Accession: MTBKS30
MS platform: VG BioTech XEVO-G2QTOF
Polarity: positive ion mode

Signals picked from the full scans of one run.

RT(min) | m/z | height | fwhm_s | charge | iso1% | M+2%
6.89 | 472.263 | 6.8e2 | 1 | - | - | -
6.89 | 1246.623 | 6.8e2 | 3 | - | - | -
6.89 | 1476.823 | 6.6e2 | 2 | 1 | 85 | 50
6.89 | 1019.561 | 5.8e2 | 2 | - | - | -
6.89 | 1462.826 | 1.2e3 | 2 | 1 | 28 | -
6.89 | 435.244 | 1.2e3 | 3 | 1 | 22 | -
6.89 | 984.503 | 7.4e2 | 1 | 2 | 150 | -
6.89 | 281.154 | 1.4e3 | 5 | - | - | -
6.89 | 920.501 | 1.3e3 | 3 | - | - | -
6.89 | 996.524 | 9.0e2 | 2 | - | - | -
6.89 | 940.504 | 8.4e2 | 1 | - | - | -
6.89 | 973.900 | 1.1e3 | 2 | - | - | -
6.89 | 760.869 | 5.0e2 | 1 | 1 | 22 | -
6.90 | 993.005 | 1.8e3 | 4 | 1 | 36 | -
6.90 | 999.990 | 7.7e2 | 2 | - | - | -
6.90 | 239.145 | 7.3e2 | 1 | - | - | -
6.90 | 1004.494 | 5.6e2 | 4 | - | - | -
6.90 | 109.065 | 5.5e2 | 4 | - | - | -
6.90 | 534.328 | 5.5e2 | 2 | - | - | -
6.90 | 303.185 | 7.9e2 | 4 | - | - | -
6.90 | 1477.841 | 6.6e2 | 1 | - | - | -
6.90 | 453.271 | 5.1e2 | 1 | - | - | -
6.90 | 247.148 | 1.6e3 | 5 | - | - | -
6.90 | 901.481 | 1.4e3 | 1 | - | - | -
6.90 | 416.229 | 1.4e3 | 4 | - | - | -
6.90 | 285.174 | 1.1e3 | 3 | - | - | -
6.90 | 1246.124 | 8.4e2 | 4 | - | - | -
6.90 | 107.085 | 8.1e2 | 5 | - | - | -
6.90 | 986.013 | 7.8e2 | 4 | - | - | -
6.90 | 921.511 | 6.2e2 | 2 | - | - | -
6.90 | 637.337 | 1.5e3 | 3 | - | - | -
6.90 | 530.310 | 1.0e3 | 1 | 1 | 35 | -
6.90 | 984.517 | 8.5e2 | 4 | - | - | -
6.90 | 1462.768 | 7.4e2 | 2 | - | - | -
6.90 | 656.350 | 6.6e2 | 2 | 1 | 33 | -
6.90 | 750.378 | 5.9e2 | 1 | - | - | -
6.90 | 940.540 | 5.8e2 | 1 | - | - | -
6.90 | 515.219 | 5.3e2 | 1 | - | - | -
6.90 | 453.247 | 5.3e2 | 1 | - | - | -
6.90 | 901.490 | 1.7e3 | 3 | - | - | -
6.90 | 1000.989 | 1.5e3 | 3 | - | - | -
6.90 | 1244.624 | 1.1e3 | 4 | - | - | -
6.90 | 505.295 | 9.1e2 | 1 | - | - | -
6.90 | 518.308 | 6.8e2 | 1 | 1 | 42 | -
6.90 | 1014.479 | 5.8e2 | 2 | - | - | -
6.90 | 1477.796 | 5.4e2 | 1 | 1 | 52 | -
6.90 | 397.216 | 1.1e3 | 4 | - | - | -
6.90 | 978.541 | 7.0e2 | 2 | - | - | -
6.90 | 741.887 | 6.5e2 | 4 | - | - | -
6.91 | 1247.127 | 5.1e2 | 1 | - | - | -
6.91 | 995.516 | 1.5e3 | 3 | - | - | -
6.91 | 526.228 | 1.3e3 | 6 | - | - | -
6.91 | 126.099 | 1.0e3 | 4 | - | - | -
6.91 | 638.347 | 7.7e2 | 2 | - | - | -
6.91 | 211.112 | 6.4e2 | 5 | - | - | -
6.91 | 239.142 | 6.3e2 | 2 | - | - | -
6.91 | 1245.130 | 1.3e3 | 1 | 2 | 104 | -
6.91 | 990.561 | 9.1e2 | 3 | - | - | -
6.91 | 991.540 | 6.0e2 | 2 | - | - | -
6.91 | 1000.488 | 1.6e3 | 4 | - | - | -
6.91 | 749.376 | 1.2e3 | 2 | - | - | -
6.91 | 995.531 | 9.8e2 | 1 | - | - | -
6.91 | 263.144 | 8.8e2 | 2 | - | - | -
6.91 | 760.375 | 7.1e2 | 1 | - | - | -
6.91 | 1019.617 | 5.2e2 | 1 | - | - | -
6.92 | 1000.974 | 8.6e2 | 1 | - | - | -
6.92 | 996.503 | 7.6e2 | 2 | - | - | -
6.92 | 1244.109 | 5.0e2 | 1 | 2 | 153 | -
6.92 | 526.218 | 7.9e2 | 1 | - | - | -
6.92 | 1476.805 | 7.0e2 | 2 | 1 | 89 | -
6.92 | 534.334 | 5.2e2 | 3 | - | - | -
6.92 | 1003.991 | 1.2e3 | 4 | - | - | -
6.92 | 749.878 | 1.1e3 | 3 | - | - | -
6.92 | 990.544 | 9.9e2 | 1 | 1 | 73 | -
6.92 | 506.248 | 8.1e2 | 1 | - | - | -
6.92 | 940.525 | 5.9e2 | 1 | - | - | -
6.92 | 985.513 | 1.2e3 | 4 | - | - | -
6.92 | 1000.994 | 1.2e3 | 2 | - | - | -
6.92 | 984.499 | 5.0e2 | 2 | - | - | -
6.92 | 1014.490 | 9.3e2 | 2 | - | - | -
6.92 | 999.985 | 6.9e2 | 1 | - | - | -
6.92 | 95.085 | 5.7e2 | 2 | - | - | -
6.93 | 759.861 | 1.5e3 | 5 | - | - | -
6.93 | 992.511 | 1.2e3 | 1 | - | - | -
6.93 | 1013.463 | 8.9e2 | 1 | - | - | -
6.93 | 506.731 | 6.5e2 | 2 | - | - | -
6.93 | 901.500 | 6.0e2 | 1 | 1 | 81 | -
6.93 | 991.578 | 5.8e2 | 2 | - | - | -
6.93 | 530.311 | 9.6e2 | 3 | - | - | -
6.93 | 509.250 | 5.9e2 | 3 | - | - | -
6.93 | 1246.627 | 5.7e2 | 0 | - | - | -
6.93 | 760.358 | 1.0e3 | 2 | - | - | -
6.93 | 514.230 | 6.2e2 | 4 | 2 | 71 | -
6.93 | 516.728 | 5.3e2 | 2 | - | - | -
6.93 | 973.442 | 1.6e3 | 1 | - | - | -
6.93 | 505.299 | 1.3e3 | 4 | - | - | -
6.93 | 263.141 | 5.3e2 | 1 | - | - | -
6.94 | 995.516 | 1.4e3 | 2 | 1 | 57 | -
6.94 | 749.869 | 8.7e2 | 2 | - | - | -
6.94 | 498.251 | 7.4e2 | 1 | 2 | 47 | -
6.94 | 1001.003 | 7.0e2 | 1 | - | - | -
6.94 | 1477.815 | 5.2e2 | 1 | - | - | -
6.94 | 284.108 | 1.2e3 | 2 | - | - | -
6.94 | 992.992 | 9.3e2 | 2 | 2 | 108 | -
6.94 | 497.218 | 6.9e2 | 3 | - | - | -
6.94 | 565.213 | 6.5e2 | 1 | - | - | -
6.94 | 498.218 | 5.6e2 | 1 | - | - | -
6.94 | 506.233 | 1.4e3 | 2 | - | - | -
6.94 | 283.624 | 7.3e2 | 1 | - | - | -
6.94 | 304.119 | 1.1e3 | 4 | - | - | -
6.94 | 506.742 | 1.0e3 | 2 | - | - | -
6.94 | 266.631 | 6.9e2 | 3 | - | - | -
6.94 | 284.604 | 1.0e3 | 4 | - | - | -
6.94 | 995.484 | 5.4e2 | 1 | - | - | -
6.94 | 158.151 | 5.8e2 | 1 | - | - | -
6.94 | 305.116 | 5.7e2 | 1 | - | - | -
6.95 | 282.605 | 8.0e2 | 4 | - | - | -
6.95 | 565.208 | 7.8e2 | 2 | - | - | -
6.95 | 527.232 | 5.8e2 | 2 | - | - | -
6.95 | 274.618 | 5.2e2 | 2 | - | - | -
6.95 | 527.223 | 5.6e2 | 1 | - | - | -
6.95 | 1019.568 | 4.9e2 | 1 | - | - | -
6.95 | 1002.983 | 5.9e2 | 1 | - | - | -
6.96 | 171.078 | 6.2e2 | 2 | - | - | -
6.96 | 304.620 | 5.7e2 | 2 | - | - | -
6.96 | 305.117 | 5.0e2 | 1 | - | - | -
6.96 | 758.366 | 1.0e3 | 1 | - | - | -
6.96 | 969.498 | 6.8e2 | 1 | - | - | -
6.96 | 749.376 | 6.8e2 | 2 | - | - | -
6.96 | 526.237 | 6.4e2 | 1 | 1 | 33 | -
6.97 | 995.526 | 6.9e2 | 2 | - | - | -
6.97 | 533.338 | 6.4e2 | 2 | - | - | -
6.97 | 283.604 | 1.4e3 | 2 | - | - | -
6.97 | 449.225 | 7.2e2 | 4 | - | - | -
6.97 | 423.290 | 1.0e3 | 3 | - | - | -
6.97 | 158.153 | 6.4e2 | 2 | - | - | -
6.98 | 675.272 | 7.0e2 | 1 | - | - | -
6.98 | 429.200 | 6.8e2 | 2 | - | - | -
6.98 | 676.270 | 5.9e2 | 2 | 1 | 63 | -
6.98 | 976.522 | 5.4e2 | 1 | - | - | -
6.98 | 453.259 | 1.0e3 | 3 | 1 | 31 | -
6.98 | 951.489 | 6.2e2 | 2 | - | - | -
6.98 | 434.248 | 5.2e2 | 1 | - | - | -
6.98 | 955.527 | 5.5e2 | 1 | - | - | -
6.98 | 429.207 | 7.8e2 | 1 | - | - | -
6.98 | 995.475 | 5.1e2 | 1 | - | - | -
6.98 | 505.305 | 7.5e2 | 1 | - | - | -
6.99 | 533.332 | 6.2e2 | 1 | - | - | -
6.99 | 466.220 | 5.2e2 | 1 | - | - | -
6.99 | 453.257 | 1.3e3 | 1 | - | - | -
6.99 | 415.223 | 5.2e2 | 1 | - | - | -
6.99 | 1011.476 | 1.4e3 | 1 | 1 | 44 | -
6.99 | 268.178 | 1.4e3 | 4 | - | - | -
7.00 | 302.186 | 5.6e2 | 2 | - | - | -
7.00 | 995.488 | 1.7e3 | 3 | - | - | -
7.00 | 975.526 | 1.0e3 | 2 | - | - | -
7.00 | 454.267 | 5.6e2 | 1 | - | - | -
7.00 | 976.550 | 5.5e2 | 2 | - | - | -
7.01 | 504.285 | 1.3e3 | 1 | - | - | -
7.01 | 975.575 | 1.5e3 | 1 | - | - | -
7.01 | 448.230 | 9.3e2 | 1 | - | - | -
7.01 | 433.237 | 1.3e3 | 2 | - | - | -
7.01 | 452.248 | 7.1e2 | 1 | - | - | -
7.01 | 996.478 | 5.1e2 | 1 | - | - | -
7.01 | 979.499 | 5.1e2 | 1 | - | - | -
7.01 | 958.534 | 6.0e2 | 2 | - | - | -
7.01 | 532.311 | 5.3e2 | 1 | - | - | -
7.02 | 284.605 | 5.9e2 | 2 | - | - | -
7.02 | 472.276 | 8.5e2 | 3 | - | - | -
7.02 | 525.225 | 1.1e3 | 5 | 1 | 42 | -
7.02 | 283.609 | 8.3e2 | 1 | - | - | -
7.02 | 415.226 | 5.7e2 | 3 | - | - | -
7.02 | 436.261 | 7.8e2 | 1 | - | - | -
7.02 | 958.570 | 5.9e2 | 2 | 1 | 79 | -
7.02 | 509.229 | 1.3e3 | 3 | - | - | -
7.02 | 417.241 | 6.7e2 | 2 | - | - | -
7.02 | 470.267 | 1.6e3 | 1 | - | - | -
7.03 | 974.536 | 1.6e3 | 2 | - | - | -
7.03 | 516.334 | 1.3e3 | 3 | - | - | -
7.03 | 454.269 | 6.0e2 | 1 | - | - | -
7.03 | 470.260 | 1.2e3 | 1 | - | - | -
7.03 | 268.178 | 1.2e3 | 1 | - | - | -
7.03 | 525.235 | 5.9e2 | 1 | - | - | -
7.04 | 489.301 | 8.2e2 | 2 | 1 | 25 | -
7.04 | 995.498 | 7.5e2 | 1 | 1 | 54 | -
7.05 | 974.526 | 6.8e2 | 1 | - | - | -
7.05 | 973.554 | 5.5e2 | 1 | - | - | -
7.06 | 532.327 | 9.4e2 | 2 | - | - | -
7.06 | 516.328 | 7.5e2 | 1 | - | - | -
7.06 | 974.543 | 8.4e2 | 1 | - | - | -
7.06 | 451.257 | 5.3e2 | 1 | - | - | -
7.07 | 435.254 | 7.2e2 | 2 | - | - | -
7.07 | 525.235 | 5.1e2 | 1 | - | - | -
7.07 | 453.264 | 5.7e2 | 1 | - | - | -
7.08 | 433.236 | 5.8e2 | 2 | - | - | -
7.09 | 301.179 | 8.3e2 | 3 | - | - | -
7.09 | 451.240 | 5.6e2 | 2 | - | - | -
7.09 | 502.281 | 7.0e2 | 3 | - | - | -
7.10 | 158.961 | 7.4e2 | 3 | - | - | -
7.10 | 973.535 | 5.5e2 | 3 | - | - | -
7.10 | 973.522 | 5.1e2 | 1 | - | - | -
7.11 | 268.178 | 7.4e2 | 3 | 1 | 13 | -
7.11 | 435.249 | 8.3e2 | 1 | - | - | -
7.11 | 449.229 | 5.2e2 | 2 | - | - | -
7.11 | 485.248 | 5.1e2 | 1 | - | - | -
7.12 | 470.260 | 7.6e2 | 2 | - | - | -
7.12 | 311.200 | 5.6e2 | 4 | - | - | -
7.12 | 487.270 | 1.1e3 | 4 | 1 | 33 | -
7.12 | 435.255 | 1.1e3 | 1 | - | - | -
7.12 | 486.283 | 5.5e2 | 3 | - | - | -
7.12 | 502.278 | 6.1e2 | 1 | - | - | -
7.13 | 504.297 | 8.1e2 | 2 | - | - | -
7.13 | 530.307 | 5.3e2 | 2 | - | - | -
7.13 | 530.313 | 5.2e2 | 1 | - | - | -
7.14 | 525.217 | 4.9e2 | 1 | - | - | -
7.14 | 485.253 | 1.3e3 | 3 | 1 | 38 | -
7.15 | 527.238 | 6.2e2 | 2 | 1 | 29 | -
7.15 | 488.296 | 5.7e2 | 1 | - | - | -
7.16 | 504.302 | 5.2e2 | 0 | - | - | -
7.16 | 265.158 | 6.7e2 | 2 | - | - | -
7.16 | 419.258 | 6.0e2 | 1 | - | - | -
7.16 | 527.233 | 8.5e2 | 1 | 1 | 31 | -
7.16 | 507.305 | 7.0e2 | 1 | 1 | 21 | -
7.16 | 978.579 | 6.9e2 | 1 | - | - | -
7.17 | 975.531 | 6.5e2 | 1 | - | - | -
7.17 | 433.241 | 5.8e2 | 1 | - | - | -
7.17 | 437.267 | 5.2e2 | 1 | - | - | -
7.17 | 506.311 | 1.2e3 | 2 | - | - | -
7.17 | 436.251 | 8.3e2 | 1 | - | - | -
7.17 | 532.326 | 6.8e2 | 1 | 1 | 22 | -
7.17 | 976.550 | 5.9e2 | 1 | - | - | -
7.17 | 417.247 | 5.2e2 | 1 | 1 | 38 | -
7.17 | 472.277 | 8.0e2 | 2 | - | - | -
7.17 | 454.269 | 1.1e3 | 3 | - | - | -
7.18 | 534.344 | 8.8e2 | 2 | - | - | -
7.18 | 436.259 | 6.8e2 | 3 | - | - | -
7.18 | 977.567 | 1.5e3 | 2 | - | - | -
7.18 | 265.158 | 8.7e2 | 2 | 1 | 26 | -
7.18 | 534.351 | 5.2e2 | 1 | - | - | -
7.19 | 974.550 | 9.3e2 | 1 | - | - | -
7.19 | 975.571 | 5.6e2 | 1 | - | - | -
7.19 | 506.319 | 5.2e2 | 1 | - | - | -
7.19 | 417.239 | 6.1e2 | 5 | - | - | -
7.19 | 295.207 | 5.9e2 | 1 | - | - | -
7.20 | 487.293 | 1.5e3 | 1 | - | - | -
7.21 | 488.291 | 6.6e2 | 4 | - | - | -
7.21 | 483.237 | 6.7e2 | 1 | - | - | -
7.21 | 289.159 | 5.0e2 | 1 | - | - | -
7.22 | 515.320 | 1.3e3 | 7 | - | - | -
7.22 | 263.143 | 9.2e2 | 3 | - | - | -
7.22 | 959.487 | 8.0e2 | 3 | - | - | -
7.22 | 454.266 | 5.1e2 | 1 | - | - | -
7.22 | 281.154 | 1.7e3 | 4 | 1 | 23 | -
7.22 | 509.216 | 8.8e2 | 3 | - | - | -
7.22 | 865.477 | 5.6e2 | 2 | - | - | -
7.22 | 295.210 | 6.0e2 | 1 | - | - | -
7.23 | 488.232 | 5.0e2 | 1 | - | - | -
7.23 | 508.218 | 1.8e3 | 3 | - | - | -
7.23 | 977.490 | 6.9e2 | 1 | - | - | -
7.23 | 397.215 | 1.8e3 | 3 | 1 | 35 | -
7.23 | 960.496 | 5.7e2 | 3 | - | - | -
7.23 | 977.470 | 1.1e3 | 4 | - | - | -
7.24 | 512.303 | 5.6e2 | 4 | - | - | -
7.24 | 488.302 | 5.6e2 | 2 | - | - | -
7.24 | 956.535 | 1.2e3 | 1 | - | - | -
7.25 | 254.087 | 9.3e2 | 3 | - | - | -
7.25 | 453.251 | 6.7e2 | 1 | - | - | -
7.26 | 508.224 | 1.7e3 | 1 | - | - | -
7.26 | 267.175 | 7.6e2 | 6 | - | - | -
7.26 | 469.256 | 8.3e2 | 5 | - | - | -
7.26 | 453.260 | 8.0e2 | 2 | - | - | -
7.26 | 343.295 | 7.1e2 | 3 | - | - | -
7.26 | 977.482 | 5.1e2 | 2 | - | - | -
7.26 | 269.189 | 5.7e2 | 2 | - | - | -
7.27 | 281.151 | 7.9e2 | 2 | - | - | -
7.27 | 438.274 | 5.0e2 | 4 | - | - | -
7.27 | 437.269 | 1.8e3 | 4 | - | - | -
7.27 | 508.216 | 1.1e3 | 1 | 1 | 46 | -
7.30 | 158.961 | 7.8e2 | 4 | - | - | -
7.31 | 469.263 | 8.4e2 | 5 | - | - | -
7.32 | 515.315 | 5.3e2 | 1 | - | - | -
7.32 | 284.173 | 6.7e2 | 4 | - | - | -
7.33 | 469.265 | 7.3e2 | 1 | - | - | -
7.33 | 487.295 | 7.9e2 | 2 | - | - | -
7.34 | 487.283 | 1.1e3 | 3 | - | - | -
7.35 | 515.321 | 5.0e2 | 2 | - | - | -
7.35 | 469.258 | 9.6e2 | 3 | - | - | -
7.35 | 487.288 | 7.9e2 | 1 | - | - | -
7.36 | 499.233 | 1.8e3 | 3 | 1 | 31 | -
7.37 | 941.533 | 1.1e3 | 1 | - | - | -
7.37 | 1015.502 | 7.0e2 | 1 | - | - | -
7.38 | 517.748 | 7.2e2 | 3 | 2 | 92 | -
7.38 | 264.103 | 7.1e2 | 1 | 1 | 20 | -
7.38 | 942.553 | 1.3e3 | 1 | - | - | -
7.38 | 999.541 | 5.0e2 | 1 | 1 | 57 | -
7.38 | 534.341 | 1.0e3 | 2 | - | - | -
7.38 | 762.385 | 6.5e2 | 2 | 1 | 35 | -
7.38 | 285.186 | 9.9e2 | 4 | 1 | 30 | -
7.38 | 275.627 | 9.0e2 | 2 | - | - | -
7.38 | 171.101 | 5.2e2 | 3 | - | - | -
7.38 | 284.614 | 1.8e3 | 5 | 2 | 43 | -
7.38 | 417.243 | 1.6e3 | 3 | - | - | -
7.38 | 528.243 | 7.2e2 | 3 | - | - | -
7.38 | 960.548 | 7.0e2 | 1 | - | - | -
7.38 | 275.177 | 6.0e2 | 1 | - | - | -
7.38 | 249.165 | 5.8e2 | 2 | - | - | -
7.38 | 264.099 | 5.7e2 | 1 | - | - | -
7.39 | 509.242 | 6.1e2 | 2 | - | - | -
7.39 | 265.159 | 1.6e3 | 8 | - | - | -
7.39 | 517.245 | 1.0e3 | 3 | - | - | -
7.39 | 285.612 | 8.8e2 | 2 | - | - | -
7.39 | 761.885 | 6.9e2 | 1 | 1 | 44 | -
7.39 | 943.548 | 7.3e2 | 1 | - | - | -
7.39 | 263.143 | 5.5e2 | 3 | - | - | -
7.39 | 535.347 | 5.2e2 | 3 | - | - | -
7.39 | 959.552 | 1.4e3 | 1 | 1 | 57 | -
7.39 | 305.128 | 7.4e2 | 3 | 2 | 53 | -
7.39 | 528.252 | 5.0e2 | 1 | - | - | -
7.39 | 499.243 | 6.2e2 | 1 | - | - | -
7.39 | 171.081 | 5.1e2 | 1 | - | - | -
7.39 | 455.272 | 5.1e2 | 2 | - | - | -
7.40 | 534.346 | 1.2e3 | 3 | - | - | -
7.40 | 761.382 | 7.1e2 | 1 | - | - | -
7.40 | 249.162 | 7.0e2 | 1 | - | - | -
7.40 | 275.181 | 6.2e2 | 3 | 1 | 31 | -
7.40 | 995.565 | 5.6e2 | 1 | 1 | 28 | -
7.40 | 143.070 | 9.2e2 | 4 | - | - | -
7.40 | 994.589 | 6.0e2 | 1 | - | - | -
7.40 | 1017.519 | 5.4e2 | 1 | - | - | -
7.41 | 451.247 | 5.2e2 | 2 | - | - | -
7.41 | 472.280 | 1.2e3 | 1 | - | - | -
7.41 | 517.255 | 5.1e2 | 1 | - | - | -
7.42 | 517.238 | 9.1e2 | 1 | - | - | -
7.42 | 959.542 | 7.4e2 | 1 | - | - | -
7.42 | 509.243 | 5.8e2 | 1 | - | - | -
7.42 | 508.252 | 4.9e2 | 2 | - | - | -
7.42 | 264.101 | 5.9e2 | 1 | 2 | 25 | -
7.42 | 265.162 | 1.4e3 | 2 | - | - | -
7.42 | 488.296 | 7.7e2 | 1 | - | - | -
7.43 | 516.333 | 5.7e2 | 1 | - | - | -
7.43 | 283.171 | 7.7e2 | 2 | - | - | -
7.43 | 285.116 | 5.3e2 | 1 | - | - | -
7.43 | 488.303 | 8.4e2 | 3 | 1 | 39 | -
7.43 | 509.227 | 6.3e2 | 2 | - | - | -
7.43 | 472.284 | 6.1e2 | 1 | - | - | -
7.44 | 169.086 | 5.7e2 | 10 | - | - | -
7.48 | 516.334 | 5.3e2 | 3 | - | - | -
7.48 | 112.019 | 7.3e2 | 1 | - | - | -
7.51 | 469.256 | 6.1e2 | 2 | - | - | -
7.51 | 325.237 | 5.2e2 | 2 | - | - | -
7.52 | 184.985 | 5.0e2 | 3 | - | - | -
7.53 | 509.234 | 5.6e2 | 1 | - | - | -
7.53 | 317.282 | 5.8e2 | 1 | - | - | -
7.54 | 471.273 | 1.5e3 | 3 | 1 | 26 | -
7.55 | 499.287 | 5.0e2 | 1 | - | - | -
7.56 | 158.963 | 6.2e2 | 4 | - | - | -
7.57 | 532.313 | 1.3e3 | 2 | - | - | -
7.57 | 553.238 | 6.7e2 | 3 | - | - | -
7.57 | 479.260 | 9.6e2 | 3 | - | - | -
7.57 | 435.255 | 9.6e2 | 2 | - | - | -
7.58 | 327.130 | 5.5e2 | 2 | 2 | 58 | -
7.58 | 469.259 | 8.1e2 | 4 | - | - | -
7.59 | 267.176 | 7.9e2 | 5 | 1 | 29 | -
7.59 | 532.325 | 6.0e2 | 1 | - | - | -
7.59 | 435.248 | 7.6e2 | 1 | - | - | -
7.59 | 469.266 | 5.8e2 | 1 | - | - | -
7.59 | 491.303 | 5.1e2 | 2 | - | - | -
7.60 | 479.263 | 8.2e2 | 2 | - | - | -
7.61 | 209.060 | 1.6e3 | 3 | - | - | -
7.61 | 717.386 | 6.2e2 | 3 | - | - | -
7.63 | 509.239 | 4.9e2 | 1 | - | - | -
7.63 | 496.270 | 8.0e2 | 1 | - | - | -
7.63 | 532.307 | 4.9e2 | 1 | - | - | -
7.64 | 454.269 | 5.5e2 | 4 | 1 | 24 | -
7.65 | 516.333 | 6.8e2 | 3 | - | - | -
7.66 | 435.254 | 1.8e3 | 4 | - | - | -
7.66 | 509.230 | 8.4e2 | 4 | 1 | 34 | -
7.66 | 488.302 | 1.6e3 | 4 | 1 | 27 | 8
7.67 | 436.259 | 6.1e2 | 3 | 1 | 32 | -
7.69 | 497.267 | 8.2e2 | 1 | - | - | -
7.69 | 469.257 | 1.2e3 | 1 | - | - | -
7.70 | 469.261 | 1.0e3 | 4 | - | - | -
7.70 | 451.247 | 1.1e3 | 1 | - | - | -
7.73 | 158.961 | 6.1e2 | 5 | - | - | -
7.74 | 435.244 | 5.1e2 | 1 | - | - | -
7.75 | 435.252 | 5.6e2 | 4 | - | - | -
7.75 | 452.257 | 6.0e2 | 1 | - | - | -
7.76 | 469.256 | 9.7e2 | 2 | - | - | -
7.77 | 452.251 | 1.5e3 | 4 | 1 | 31 | -
7.77 | 434.238 | 5.5e2 | 1 | - | - | -
7.78 | 469.250 | 8.4e2 | 1 | 1 | 36 | -
7.78 | 433.238 | 1.5e3 | 4 | - | - | -
7.79 | 452.264 | 6.8e2 | 2 | - | - | -
7.84 | 184.985 | 5.1e2 | 4 | - | - | -
7.87 | 319.303 | 7.7e2 | 1 | - | - | -
7.88 | 319.300 | 7.2e2 | 0 | - | - | -
7.89 | 433.236 | 1.7e3 | 3 | 1 | 23 | -
7.89 | 319.307 | 6.0e2 | 1 | - | - | -
7.90 | 525.224 | 5.8e2 | 3 | - | - | -
7.90 | 158.962 | 5.2e2 | 1 | - | - | -
